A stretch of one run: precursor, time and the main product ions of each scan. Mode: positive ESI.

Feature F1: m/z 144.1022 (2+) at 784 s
55.9748,1;
58.9364,1;
64.6018,1;
72.5054,1;
72.7903,1;
78.9401,1;
79.0550,6;
79.1581,1;
81.0706,20;
82.4867,1;
82.6606,1;
86.2777,1;
89.8324,1;
94.9394,1;
95.0211,1;
97.0293,1;
109.0653,9;
126.0914,12;
138.5654,1;
144.1021,100;
148.0215,1;
153.7692,1

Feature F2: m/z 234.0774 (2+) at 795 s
58.9323,3;
72.8255,3;
75.9569,3;
75.9622,4;
76.0012,3;
79.2938,4;
79.2999,4;
79.3369,4;
79.3417,3;
79.3770,3;
82.8559,3;
84.0817,9;
86.6646,3;
86.6719,3;
86.6783,3;
96.2180,3;
112.0737,14;
144.9930,68;
154.2730,3;
154.2885,3;
217.1075,4;
234.0772,100

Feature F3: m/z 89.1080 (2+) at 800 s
72.0452,2;
72.0816,100

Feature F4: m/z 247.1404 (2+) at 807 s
70.0660,52;
75.6922,1;
77.9343,1;
79.0184,2;
79.0235,1;
79.0472,2;
79.0752,2;
79.0961,1;
82.6645,2;
86.4293,2;
90.4971,1;
114.0667,2;
115.0870,4;
116.0709,17;
124.0874,2;
132.0773,11;
133.0974,10;
158.0926,7;
159.0766,7;
202.1187,5;
229.1292,7;
247.1402,100

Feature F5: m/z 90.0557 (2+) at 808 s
54.1210,8;
64.4094,8;
67.0947,9;
69.8373,8;
69.8413,9;
69.8616,8;
72.0816,100;
72.6612,11;
72.7258,10;
72.7454,8;
72.7810,9;
72.8147,8;
73.0849,83;
75.7718,9;
75.8006,8;
75.9742,8;
77.9367,8;
79.1413,8;
79.2602,8;
82.7359,8;
90.0559,36;
107.8694,8

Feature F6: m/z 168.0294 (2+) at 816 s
56.0504,2;
66.0347,3;
71.0934,1;
75.2918,1;
75.4598,1;
77.9388,1;
78.0349,1;
78.6970,1;
82.1116,1;
82.2511,1;
82.3367,1;
86.0449,1;
86.3602,1;
94.0293,25;
107.8719,1;
122.0237,4;
132.4986,1;
138.5622,1;
140.0343,49;
151.0969,1;
160.0970,1;
168.0293,100

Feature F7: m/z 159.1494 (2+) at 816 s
57.0343,4;
58.9344,3;
69.0709,4;
69.6602,3;
70.0657,7;
72.0816,20;
72.5934,3;
75.6554,3;
75.7154,4;
77.9412,3;
78.9791,3;
82.5154,3;
86.0606,11;
86.0972,95;
86.3613,4;
86.3993,3;
90.4655,3;
107.8774,3;
121.7840,3;
142.1230,81;
153.7064,3;
159.1492,100

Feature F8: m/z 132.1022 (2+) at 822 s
64.7878,3;
66.7352,3;
69.0706,3;
72.5782,3;
72.6384,3;
72.6959,3;
73.4689,3;
75.7396,3;
75.7628,3;
75.7699,3;
78.9424,3;
78.9592,3;
79.0394,3;
82.6212,3;
86.0972,100;
99.8895,3;
104.5520,3;
121.7850,3;
132.1031,4;
136.4304,3;
154.0826,4;
154.1003,3

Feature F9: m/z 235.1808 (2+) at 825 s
58.0661,6;
86.0971,100;
235.1807,47

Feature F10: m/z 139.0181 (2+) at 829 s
56.9659,100;
72.8136,24;
72.8183,21;
72.8543,27;
75.9740,26;
75.9861,22;
77.9364,34;
79.2570,23;
79.2833,23;
79.2883,36;
79.3158,23;
79.3242,31;
79.3293,25;
79.4022,24;
82.8789,21;
82.9180,23;
86.3588,27;
86.6552,22;
107.8736,21;
132.2632,24;
154.2539,23;
154.2859,23

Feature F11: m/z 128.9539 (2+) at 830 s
62.9826,22;
70.0658,4;
75.8198,2;
75.8366,2;
75.9080,3;
77.9360,3;
79.2325,2;
79.2680,3;
82.8189,2;
82.8302,2;
86.3554,3;
86.5080,3;
86.5574,3;
96.2169,4;
103.3557,3;
107.8689,3;
121.7728,3;
128.9538,100;
132.2159,2;
149.1043,2

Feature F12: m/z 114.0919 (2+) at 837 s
54.1213,1;
55.0551,1;
68.1197,1;
69.0707,5;
72.4009,1;
72.5743,1;
75.5134,1;
75.6974,1;
75.7023,1;
77.9362,1;
78.8299,1;
78.8499,1;
78.9514,1;
78.9722,1;
79.0268,1;
79.0550,7;
86.1494,1;
86.1550,1;
86.2880,1;
96.0813,5;
97.0658,2;
114.0918,100

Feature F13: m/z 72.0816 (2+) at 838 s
55.0552,2;
66.8868,1;
66.9306,1;
72.0816,100;
79.0167,1;
79.0367,1;
79.2151,1

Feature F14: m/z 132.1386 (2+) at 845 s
55.0552,17;
60.0817,41;
64.4078,2;
69.0707,3;
72.7130,2;
72.8138,2;
72.8184,2;
73.0656,15;
75.8671,2;
75.9772,2;
79.1981,2;
79.2260,2;
79.2849,2;
79.3036,2;
82.8349,2;
82.8522,2;
86.0971,59;
86.5915,2;
86.6601,2;
95.0279,2;
132.1385,100;
154.2637,3

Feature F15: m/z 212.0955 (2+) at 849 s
58.0660,5;
59.0501,1;
70.0660,1;
72.0816,5;
88.0764,1;
90.0920,3;
98.0607,1;
123.0114,4;
168.0691,1;
195.1129,3;
212.0954,100

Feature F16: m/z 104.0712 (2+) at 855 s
54.1257,6;
57.0344,5;
58.0660,48;
58.9335,6;
64.4610,5;
68.0502,41;
69.8332,5;
69.9380,5;
72.7538,5;
75.9097,7;
77.9411,8;
78.9299,6;
79.2765,6;
86.0606,32;
86.3577,6;
87.0448,8;
95.1015,5;
96.2228,6;
104.0712,100;
121.7821,7

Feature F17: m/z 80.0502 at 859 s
53.0395,2;
80.0502,100

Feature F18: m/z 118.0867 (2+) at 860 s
55.0551,22;
56.0503,4;
66.3214,3;
69.7104,3;
69.7557,3;
70.6890,3;
72.0816,100;
72.6582,3;
72.8326,3;
75.9617,3;
77.9357,3;
79.0771,3;
79.2527,3;
86.3568,4;
86.6793,3;
86.6851,3;
90.5459,3;
100.0765,6;
101.0603,22;
107.8679,3;
118.0865,13;
132.1729,4

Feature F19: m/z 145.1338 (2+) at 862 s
58.9319,3;
62.9299,4;
72.0816,51;
72.4885,4;
72.5041,3;
74.0611,3;
75.5361,4;
75.6027,4;
75.6353,3;
77.9375,5;
78.8562,4;
78.8816,3;
78.9567,4;
78.9618,4;
86.0607,6;
104.4868,3;
107.8713,5;
121.7811,4;
121.9668,16;
128.1073,100;
145.1340,31;
153.9584,3

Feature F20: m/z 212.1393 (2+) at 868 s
58.0660,45;
59.0501,7;
70.0659,27;
72.0815,29;
88.0766,12;
90.0920,19;
98.0608,15;
123.0116,24;
125.0710,11;
167.1182,9;
168.0690,9;
195.1130,100;
212.1398,33

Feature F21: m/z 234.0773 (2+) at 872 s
72.4843,3;
75.6509,3;
77.9343,3;
78.8928,3;
78.9477,2;
78.9747,3;
79.0004,4;
79.0111,3;
82.5499,3;
86.2902,2;
86.3439,3;
86.3553,3;
94.7620,3;
96.2113,2;
107.8652,3;
112.0743,16;
144.9931,72;
154.0330,3;
159.0535,3;
193.0957,3;
217.1064,11;
234.0773,100

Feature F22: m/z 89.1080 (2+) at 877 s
72.0451,2;
72.0816,100

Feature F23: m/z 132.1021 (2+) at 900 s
55.2547,3;
58.9317,3;
64.4132,3;
64.6273,3;
69.0705,3;
69.7891,3;
72.8186,3;
75.8732,3;
79.1836,3;
79.2047,3;
79.2093,4;
79.2851,3;
79.2903,3;
79.4017,3;
86.0971,100;
95.0342,4;
96.2208,3;
107.8718,4;
121.7830,4;
132.1021,4;
153.7037,3;
154.1866,3

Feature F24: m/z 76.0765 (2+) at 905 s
58.0660,100;
58.9299,2;
59.0503,2;
61.8791,1;
64.3409,1;
66.8985,2;
69.6817,2;
69.7014,2;
69.7398,2;
69.8958,2;
71.4398,1;
72.6154,2;
72.6323,2;
72.6364,2;
72.8878,2;
76.0767,10;
79.0623,2;
79.0867,2;
79.2256,1;
79.2879,1;
82.6363,2;
94.8605,2

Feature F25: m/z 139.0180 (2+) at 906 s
53.0333,19;
54.2532,18;
55.4138,19;
56.9658,100;
58.9301,23;
64.4097,30;
72.7734,24;
73.6800,20;
75.6903,20;
75.7212,21;
75.8544,22;
75.9021,22;
77.9374,31;
79.2114,26;
83.6814,21;
86.3579,28;
86.5672,23;
86.8310,19;
107.8683,26;
115.4294,19;
121.7738,21;
132.1733,25

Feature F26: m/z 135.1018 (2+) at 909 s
60.8453,19;
72.8612,19;
72.9424,23;
73.0658,100;
75.9502,20;
77.7424,21;
79.2808,26;
79.4031,21;
90.7563,24;
104.9876,24;
107.8663,33;
154.1658,18

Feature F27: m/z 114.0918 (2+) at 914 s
58.9292,1;
69.0707,4;
69.8937,1;
69.9262,1;
69.9397,1;
72.8676,1;
72.8829,1;
72.9363,1;
75.9806,1;
76.0230,1;
79.0550,7;
79.3060,1;
79.3234,2;
79.3442,2;
82.8918,1;
82.9083,2;
82.9257,1;
86.3517,2;
86.6929,1;
96.0814,4;
114.0918,100;
121.7649,1

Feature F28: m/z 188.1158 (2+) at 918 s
56.0505,15;
58.0663,14;
60.0819,14;
78.0636,19;
84.0450,77;
85.0295,6;
100.0765,16;
100.5921,28;
102.0555,54;
114.5892,6;
117.1025,34;
130.0504,20;
133.5970,47;
147.5946,7;
156.1074,41;
165.1131,100;
169.0971,24;
179.1110,19;
183.1495,43;
188.1155,87;
228.1697,26;
246.1818,32

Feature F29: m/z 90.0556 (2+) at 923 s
55.0551,7;
58.9272,8;
69.3766,7;
72.0816,100;
72.2952,7;
73.0849,39;
75.4023,8;
75.4069,8;
78.6946,10;
78.7184,13;
78.7770,8;
82.2276,9;
82.2330,8;
82.2530,11;
82.3159,7;
86.0310,10;
86.0373,8;
86.3452,7;
94.4195,7;
96.2087,7;
99.0857,9;
107.8568,8

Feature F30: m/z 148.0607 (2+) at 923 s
64.4075,39;
72.0325,35;
75.1603,35;
75.1868,30;
77.9349,29;
78.3457,32;
78.3984,34;
78.4350,37;
78.4687,31;
81.9195,31;
82.0244,31;
82.0660,34;
84.0451,100;
85.5106,32;
86.3512,28;
89.7702,30;
89.8575,27;
107.8677,31;
130.0504,44;
132.0412,45;
134.3586,30;
159.0478,31

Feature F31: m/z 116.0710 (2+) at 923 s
59.8357,2;
66.3294,2;
70.0659,100;
70.6882,3;
75.0271,3;
78.2329,3;
78.2959,2;
78.3039,4;
78.3277,4;
81.8459,4;
82.0140,3;
85.5843,4;
85.6132,3;
86.3525,3;
92.9952,3;
96.3979,3;
102.6590,3;
103.1440,2;
107.8668,4;
116.0711,26;
131.7375,3;
131.7476,3

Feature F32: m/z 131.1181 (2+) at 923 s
70.6846,5;
72.0452,7;
72.0815,57;
72.4566,4;
72.5087,5;
75.5189,4;
75.5735,4;
77.9300,4;
78.8372,5;
78.8834,4;
78.8898,4;
78.8953,6;
78.9548,5;
86.1663,4;
86.1747,4;
86.2264,4;
86.2327,4;
94.6368,4;
96.2102,4;
109.7918,3;
114.0917,100;
131.1182,25

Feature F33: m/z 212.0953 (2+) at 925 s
58.0660,5;
59.0499,1;
72.0815,4;
88.0763,1;
90.0920,3;
123.0113,3;
168.0693,1;
212.0953,100

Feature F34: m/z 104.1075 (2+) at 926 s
58.0660,7;
60.0816,20;
69.0707,3;
72.2672,1;
75.3737,1;
78.6841,2;
78.6898,1;
82.2182,1;
82.2242,1;
82.2642,1;
85.9533,1;
85.9794,1;
85.9957,1;
86.0016,2;
86.0608,2;
86.0970,14;
87.0445,1;
90.0463,1;
94.3834,2;
94.3903,1;
104.1075,100;
121.7731,1

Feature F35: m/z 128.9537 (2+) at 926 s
54.1254,3;
62.9825,22;
70.6937,3;
72.5271,3;
72.6219,3;
75.6494,4;
75.6873,3;
77.9396,4;
78.9716,3;
78.9797,3;
79.1016,3;
82.5177,3;
86.2478,3;
86.2694,3;
86.3086,3;
86.3602,5;
99.9692,3;
109.8883,3;
121.7779,3;
128.9538,100;
131.7855,3;
136.4371,3

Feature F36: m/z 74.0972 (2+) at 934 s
53.5145,1;
56.0503,1;
59.8755,1;
67.3080,1;
69.8940,1;
69.9648,1;
71.4489,1;
74.0972,100;
78.7397,1;
94.8890,1

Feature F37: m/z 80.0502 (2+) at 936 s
53.0395,1;
80.0502,100

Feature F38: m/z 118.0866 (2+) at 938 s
55.0551,23;
72.0816,100;
72.8442,6;
72.8872,5;
72.8949,4;
75.9270,4;
75.9747,4;
76.0210,6;
76.1005,4;
77.9408,3;
79.3362,5;
79.3612,5;
82.8742,4;
82.8997,5;
86.7362,4;
86.7873,4;
90.7629,3;
96.2256,4;
100.0762,5;
101.0603,15;
107.8804,4;
118.0863,6

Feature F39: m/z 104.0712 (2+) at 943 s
58.0660,18;
60.0816,100;
69.0707,8;
86.0971,31

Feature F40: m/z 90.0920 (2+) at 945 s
55.0551,48;
57.0581,6;
64.4174,2;
69.8503,2;
72.0816,100;
72.8147,2;
72.9528,2;
72.9587,2;
73.0656,25;
73.0849,9;
75.9471,2;
76.0825,2;
77.7775,2;
77.9419,2;
79.2551,2;
79.4390,2;
79.4448,2;
82.9048,2;
86.6202,2;
90.0920,23;
95.2719,2;
107.8793,2

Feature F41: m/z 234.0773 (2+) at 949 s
64.4148,2;
70.1988,2;
72.8932,2;
73.0920,2;
76.1813,2;
76.1858,3;
79.3860,3;
79.4958,3;
79.6185,2;
82.9052,2;
86.8919,3;
95.1948,3;
107.8764,4;
112.0738,20;
144.9931,72;
154.3842,2;
181.5957,2;
193.0946,2;
217.1072,4;
218.8011,3;
234.0772,100;
239.5221,2

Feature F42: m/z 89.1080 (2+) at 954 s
64.4097,1;
69.5586,1;
72.0452,4;
72.0816,100;
72.4975,1;
72.5326,1;
72.6234,1;
75.5676,2;
86.2975,1;
107.8729,1

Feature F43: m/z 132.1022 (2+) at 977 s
59.1595,3;
67.0327,5;
69.0708,4;
72.6553,4;
75.7551,3;
75.7619,4;
77.9366,4;
79.0767,3;
79.0943,5;
79.1062,3;
79.1115,4;
82.7026,4;
82.7086,3;
86.0971,100;
86.3277,3;
86.4339,4;
114.0916,5;
115.0951,4;
116.0185,3;
132.1021,25;
153.8274,3;
154.1486,4

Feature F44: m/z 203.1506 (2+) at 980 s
70.0660,47;
71.0612,20;
72.9322,3;
76.0676,5;
76.0960,3;
77.9388,4;
79.4092,3;
79.4454,3;
88.0879,6;
99.9665,3;
100.4235,3;
107.8735,3;
115.0874,10;
116.0711,27;
129.1392,5;
129.7388,3;
133.0969,17;
154.4016,5;
154.4183,4;
158.1290,5;
172.1079,27;
203.1508,100

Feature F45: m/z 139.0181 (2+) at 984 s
56.2563,18;
56.9658,100;
72.8045,20;
72.9109,20;
73.0488,22;
75.9458,20;
76.0117,19;
79.2829,21;
79.3084,19;
79.5499,20;
81.0459,20;
82.6059,21;
82.8675,24;
86.7661,19;
96.2230,21;
107.8796,27;
122.0712,87;
132.3455,24;
154.3398,24;
154.3532,23;
154.3729,25;
159.0761,19

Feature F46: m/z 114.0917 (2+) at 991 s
55.0551,1;
68.0503,1;
69.0707,6;
72.7850,1;
72.8016,1;
75.9345,1;
77.9317,1;
79.0548,8;
79.2691,1;
79.2937,1;
79.4243,1;
79.4293,1;
79.4783,1;
82.8545,1;
86.6109,1;
90.8689,1;
95.1109,1;
96.0813,4;
96.2129,1;
104.8606,1;
114.0917,100;
132.2275,1

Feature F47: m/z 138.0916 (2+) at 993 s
70.6873,5;
72.8157,8;
72.8605,9;
75.9473,7;
75.9668,6;
75.9901,8;
75.9949,6;
77.8104,5;
77.9322,9;
79.2849,5;
79.3247,8;
79.3308,9;
79.4035,6;
82.8971,7;
86.7031,6;
86.7094,5;
95.0498,5;
105.8745,5;
107.8652,6;
121.0652,100;
132.2881,6;
154.2982,9

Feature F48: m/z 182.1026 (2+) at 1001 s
57.0343,2;
60.0452,2;
69.0343,9;
72.8398,2;
76.0599,2;
77.9318,2;
79.3005,2;
79.3063,2;
79.3113,2;
79.4048,1;
79.4735,2;
79.4923,2;
86.3495,2;
95.1683,2;
99.0448,2;
111.0452,2;
117.0542,2;
121.7658,2;
129.0550,8;
154.2896,2;
164.0917,16;
182.1025,100

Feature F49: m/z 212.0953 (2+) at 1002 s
58.0660,6;
59.0499,1;
72.0817,5;
88.0761,1;
90.0921,3;
123.0113,3;
168.0691,1;
212.0953,100

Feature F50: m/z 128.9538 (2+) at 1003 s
54.1189,2;
62.9825,20;
70.0055,2;
70.0312,2;
72.8374,2;
72.9525,2;
75.9152,2;
76.0277,2;
76.1521,2;
79.2746,2;
79.4386,3;
79.4450,2;
82.8988,2;
82.9992,2;
84.0814,2;
86.8306,3;
90.9158,3;
95.2971,2;
107.8653,2;
116.1440,2;
128.9538,100;
132.2887,2

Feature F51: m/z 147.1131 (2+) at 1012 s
69.9272,8;
72.8676,7;
76.0026,8;
76.0757,8;
79.2803,8;
79.3049,8;
79.3389,7;
79.3452,7;
82.9057,8;
84.0815,100;
86.6845,8;
86.7189,8;
95.1723,7;
95.1805,8;
96.2137,6;
99.9839,7;
107.8644,9;
121.7663,7;
129.1026,22;
130.0865,65;
154.2966,7;
159.0478,7

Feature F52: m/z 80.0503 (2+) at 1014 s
53.0396,2;
80.0503,100

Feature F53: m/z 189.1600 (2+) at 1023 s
60.0817,34;
67.0550,3;
72.8637,2;
72.8722,2;
72.9083,3;
72.9182,3;
76.0792,3;
79.3350,3;
79.3445,3;
79.3794,2;
79.3971,3;
82.9464,2;
84.0815,83;
86.3552,2;
86.7594,2;
86.7649,2;
95.2259,2;
99.9267,2;
110.4391,2;
130.0865,68;
154.3537,3;
189.1598,100

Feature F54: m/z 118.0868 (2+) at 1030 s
55.0551,24;
67.1512,5;
70.6901,5;
72.0816,100;
72.8849,5;
72.9389,6;
76.0160,5;
76.0432,5;
76.0787,5;
79.3211,5;
79.3388,5;
79.3573,6;
79.3863,5;
82.9244,7;
86.7376,5;
86.7715,5;
86.7776,6;
90.8198,5;
100.0766,5;
101.0601,8;
107.8702,5;
118.0866,21

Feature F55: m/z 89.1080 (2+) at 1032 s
72.0449,2;
72.0815,100;
81.9320,1;
85.7508,1

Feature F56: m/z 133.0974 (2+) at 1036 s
64.5295,3;
70.0659,100;
72.8119,3;
72.8591,4;
72.9275,4;
75.9391,3;
75.9894,3;
76.0618,4;
76.1275,3;
79.3304,4;
79.4078,4;
79.4722,4;
82.9747,4;
83.0221,3;
86.7033,3;
86.7866,5;
86.7926,4;
90.8738,3;
115.0873,4;
116.0707,41;
154.2849,3;
154.3149,3

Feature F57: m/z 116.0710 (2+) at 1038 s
69.3619,1;
70.0659,100;
75.2907,1;
75.3438,1;
78.6421,1;
78.6927,2;
78.6995,1;
82.1915,1;
82.2277,2;
82.2342,2;
85.9344,1;
86.0071,1;
86.0132,2;
89.9978,1;
90.0595,2;
94.3984,1;
94.4060,1;
96.2148,1;
98.0967,1;
99.0576,1;
99.0647,1;
116.0709,30

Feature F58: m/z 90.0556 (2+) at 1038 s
54.1192,9;
55.0549,8;
58.9273,7;
70.8399,9;
72.0304,8;
72.0815,100;
73.0850,45;
75.1101,8;
75.1262,8;
78.3297,10;
78.4089,8;
78.4318,7;
81.8994,8;
81.9470,8;
81.9533,8;
85.6669,8;
85.7001,8;
85.7188,10;
86.3527,11;
90.0557,9;
94.0787,10;
107.8637,8

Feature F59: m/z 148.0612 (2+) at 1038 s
55.5094,55;
57.5427,58;
58.9299,83;
61.5849,55;
62.6732,51;
66.7502,50;
70.5701,50;
72.6647,55;
77.9342,58;
78.7793,55;
78.9293,67;
78.9775,59;
82.6913,58;
86.2660,72;
96.2170,65;
99.2861,61;
107.8662,73;
131.5004,58;
151.3038,50;
153.3816,80;
153.3932,100;
166.4343,58

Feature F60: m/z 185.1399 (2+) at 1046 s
57.3093,2;
58.9271,2;
70.6884,2;
72.0816,100;
72.8706,2;
72.8802,2;
72.9442,2;
76.0422,2;
76.1802,2;
77.9340,2;
79.3158,2;
79.4193,2;
79.4464,2;
86.3521,2;
86.6846,2;
86.9283,2;
95.2080,2;
96.2127,2;
97.0769,9;
114.0666,17;
168.1133,70;
185.1400,56

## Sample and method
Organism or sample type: Homo sapiens
Mass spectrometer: Thermo Q Exactive HF hybrid Orbitrap
Sample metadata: material: feces; clinical group: peanut allergic; chromatography: HILIC; SeQuant ZIC-pHILIC (150 x 2.1 mm,5um); allergic infant: Allergic 8 yrs
Dataset: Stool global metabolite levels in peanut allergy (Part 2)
